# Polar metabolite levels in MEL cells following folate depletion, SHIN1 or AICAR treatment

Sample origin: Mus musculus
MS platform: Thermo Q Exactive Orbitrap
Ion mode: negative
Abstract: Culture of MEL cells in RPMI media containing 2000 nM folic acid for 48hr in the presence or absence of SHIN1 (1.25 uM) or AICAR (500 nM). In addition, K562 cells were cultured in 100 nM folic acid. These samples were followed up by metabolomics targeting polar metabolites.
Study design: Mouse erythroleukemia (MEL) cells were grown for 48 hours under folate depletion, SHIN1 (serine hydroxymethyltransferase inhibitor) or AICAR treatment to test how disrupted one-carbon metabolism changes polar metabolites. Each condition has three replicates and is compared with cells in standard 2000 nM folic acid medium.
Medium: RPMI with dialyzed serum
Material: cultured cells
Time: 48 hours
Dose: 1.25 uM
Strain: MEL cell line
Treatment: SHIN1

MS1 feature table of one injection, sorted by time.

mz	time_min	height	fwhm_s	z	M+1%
286.056	4.20	3.5e5	40	1	17
177.040	4.20	2.5e5	64	-	-
236.004	4.20	1.9e5	37	-	-
294.993	4.20	1.7e5	26	-	-
285.072	4.20	1.0e5	52	-	-
425.074	4.20	9.0e4	16	-	-
154.947	4.20	6.9e4	26	-	-
228.015	4.20	6.9e4	13	-	-
267.062	4.20	6.7e4	47	-	-
248.973	4.20	6.4e4	27	-	-
103.000	4.23	2.9e5	7	-	-
251.067	4.23	2.2e5	31	-	-
438.106	4.23	1.2e5	13	-	-
273.072	4.23	8.3e4	21	-	-
185.020	4.23	8.1e4	30	-	-
507.115	4.23	7.2e4	14	-	-
327.083	4.23	6.9e4	40	-	-
313.056	4.23	5.6e4	11	-	-
331.030	4.25	5.7e5	24	1	14
113.024	4.25	2.1e5	46	-	-
201.040	4.25	2.0e5	24	-	-
351.074	4.25	1.4e5	13	-	-
323.079	4.25	1.1e5	13	-	-
260.041	4.25	1.0e5	36	-	-
334.041	4.25	8.5e4	17	-	-
433.079	4.25	7.1e4	11	-	-
165.030	4.25	7.0e4	9	-	-
430.081	4.25	6.9e4	33	-	-
163.015	4.27	3.0e5	17	-	-
224.043	4.27	2.3e5	14	-	-
408.083	4.27	2.0e5	17	-	-
159.041	4.27	1.7e5	14	-	-
173.045	4.27	9.6e4	20	-	-
225.051	4.30	7.7e5	16	1	10
201.023	4.30	1.7e5	37	-	-
283.029	4.30	8.4e4	10	-	-
377.072	4.30	6.1e4	44	-	-
321.063	4.32	8.0e5	14	1	11
195.041	4.32	3.5e5	14	-	-
75.026	4.32	2.5e5	9	-	-
